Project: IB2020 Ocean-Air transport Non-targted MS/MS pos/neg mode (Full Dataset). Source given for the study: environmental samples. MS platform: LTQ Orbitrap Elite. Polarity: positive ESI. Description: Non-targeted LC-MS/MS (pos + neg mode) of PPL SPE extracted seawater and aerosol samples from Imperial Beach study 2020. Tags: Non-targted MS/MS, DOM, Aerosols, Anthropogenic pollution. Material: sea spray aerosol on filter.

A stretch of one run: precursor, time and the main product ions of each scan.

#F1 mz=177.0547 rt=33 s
62.932 6
64.930 5
122.144 5
127.935 6
135.042 6
149.060 13
149.096 13
156.992 6
159.081 14
174.055 6
177.053 100

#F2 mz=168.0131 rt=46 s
130.981 16
144.997 100
168.012 6

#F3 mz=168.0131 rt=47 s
130.981 15
144.997 100
168.012 7

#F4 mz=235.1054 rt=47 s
111.053 17
113.963 6
131.974 9
151.039 50
175.111 2
189.091 2
217.085 3
217.122 3
217.159 3
235.107 100

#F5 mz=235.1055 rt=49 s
111.053 17
113.963 3
131.974 4
151.038 49
217.084 2
217.121 2
217.158 3
227.011 3
235.106 100

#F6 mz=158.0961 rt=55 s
97.007 5
106.991 5
125.002 24
158.096 100

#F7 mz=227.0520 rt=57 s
100.112 41
209.164 27
227.052 100

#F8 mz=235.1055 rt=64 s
111.053 15
131.975 2
151.039 40
179.107 2
217.015 2
217.098 3
217.121 2
235.106 100

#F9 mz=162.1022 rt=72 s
89.038 1
90.046 1
114.045 1
118.041 1
134.060 2
134.096 1
138.985 1
142.040 1
150.046 2
156.057 2
162.102 100

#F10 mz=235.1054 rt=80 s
111.053 14
151.038 36
175.087 2
175.111 2
189.090 2
217.014 3
217.097 2
217.158 2
235.106 100

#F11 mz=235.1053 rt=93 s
111.053 13
151.038 37
175.075 2
189.090 2
189.127 2
217.014 3
217.098 2
235.106 100

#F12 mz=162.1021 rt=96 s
106.028 1
114.045 1
134.060 2
138.985 1
150.046 2
156.057 1
162.102 100

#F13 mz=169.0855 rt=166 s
99.044 2
109.065 6
123.080 8
127.075 44
141.054 6
141.091 14
151.075 24
169.087 100

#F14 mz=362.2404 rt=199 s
361.183 1
362.240 100

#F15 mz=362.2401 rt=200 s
362.240 100

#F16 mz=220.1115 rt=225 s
178.085 1
202.084 1
202.121 1
202.158 1
220.112 100

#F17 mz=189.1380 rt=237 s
188.046 1
189.054 11
189.069 21
189.089 3
189.104 6
189.138 100

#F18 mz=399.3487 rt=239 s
182.190 100

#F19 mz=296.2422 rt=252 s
81.033 37
121.064 43
160.074 54
174.091 71
176.118 73
190.120 54
234.153 54
264.195 84
268.097 90
278.140 73
278.174 100
278.210 43
281.103 38
291.052 87

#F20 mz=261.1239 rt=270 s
149.023 100
261.125 53

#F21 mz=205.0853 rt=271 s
186.133 1
190.062 1
205.085 100

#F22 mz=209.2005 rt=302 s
149.096 1
151.075 1
163.111 1
177.054 1
191.070 1
191.106 1
209.200 100

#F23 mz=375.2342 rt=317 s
229.140 1
375.234 100

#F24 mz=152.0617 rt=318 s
103.054 1
127.055 1
128.057 1
145.065 2
146.068 2
152.062 100

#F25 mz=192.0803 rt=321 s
160.075 2
164.107 1
169.064 10
174.091 1
192.081 100

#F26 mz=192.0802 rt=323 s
169.064 5
192.081 100

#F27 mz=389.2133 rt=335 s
343.208 4
389.214 100

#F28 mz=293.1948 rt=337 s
275.220 100

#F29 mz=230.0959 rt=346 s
213.060 1
230.097 100

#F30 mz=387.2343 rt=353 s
387.234 100

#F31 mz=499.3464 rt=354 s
66.996 11
68.047 10
118.904 11
174.020 11
191.176 10
231.085 21
394.413 11
414.321 10
499.351 100

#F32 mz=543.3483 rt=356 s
462.269 7
479.296 35
480.299 10
511.322 100
512.325 28
543.348 75

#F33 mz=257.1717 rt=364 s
197.094 1
201.090 1
211.111 1
215.070 1
215.105 1
229.086 1
229.121 1
239.069 1
239.104 1
257.173 100

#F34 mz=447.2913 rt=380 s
121.064 60
401.251 100

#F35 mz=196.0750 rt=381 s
164.070 1
196.074 100

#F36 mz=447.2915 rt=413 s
446.282 10
447.249 4
447.292 100

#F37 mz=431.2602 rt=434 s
431.260 100

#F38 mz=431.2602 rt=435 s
431.260 100

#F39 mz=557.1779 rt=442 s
279.092 100
351.142 21
377.121 26
525.182 5

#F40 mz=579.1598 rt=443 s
301.074 100
319.085 10

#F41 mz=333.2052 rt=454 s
107.085 4
173.132 21
189.163 4
217.158 4
241.194 6
259.205 5
269.189 9
273.147 5
287.200 25
297.184 3
301.142 5
315.158 3
315.194 12
333.203 100

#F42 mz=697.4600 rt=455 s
185.021 1
546.328 1
697.459 100

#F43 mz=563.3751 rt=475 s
561.359 1
563.374 100

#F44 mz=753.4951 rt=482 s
753.493 100
753.661 3

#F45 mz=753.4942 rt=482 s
753.494 100

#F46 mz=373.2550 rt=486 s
372.243 25
373.255 100

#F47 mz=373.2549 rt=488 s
372.243 38
373.198 13
373.254 100

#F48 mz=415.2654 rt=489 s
255.155 59
397.312 100

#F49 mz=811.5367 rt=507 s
811.536 100
811.666 3
811.725 3

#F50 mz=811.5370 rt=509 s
811.536 100
811.664 3

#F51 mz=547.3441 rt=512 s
547.344 100

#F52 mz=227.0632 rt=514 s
100.112 2
171.080 1
185.096 2
199.074 3
199.111 2
209.095 1
209.165 1
212.083 1
227.063 100

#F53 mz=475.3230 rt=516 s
474.311 21
475.323 100

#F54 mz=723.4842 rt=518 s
723.484 100

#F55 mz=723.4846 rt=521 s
723.484 100

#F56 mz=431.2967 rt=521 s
395.239 1
431.296 100

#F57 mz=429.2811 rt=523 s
429.281 100

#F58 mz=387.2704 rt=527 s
387.214 12
387.270 100

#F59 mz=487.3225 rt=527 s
445.277 1
487.323 100

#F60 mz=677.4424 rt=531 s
677.442 100
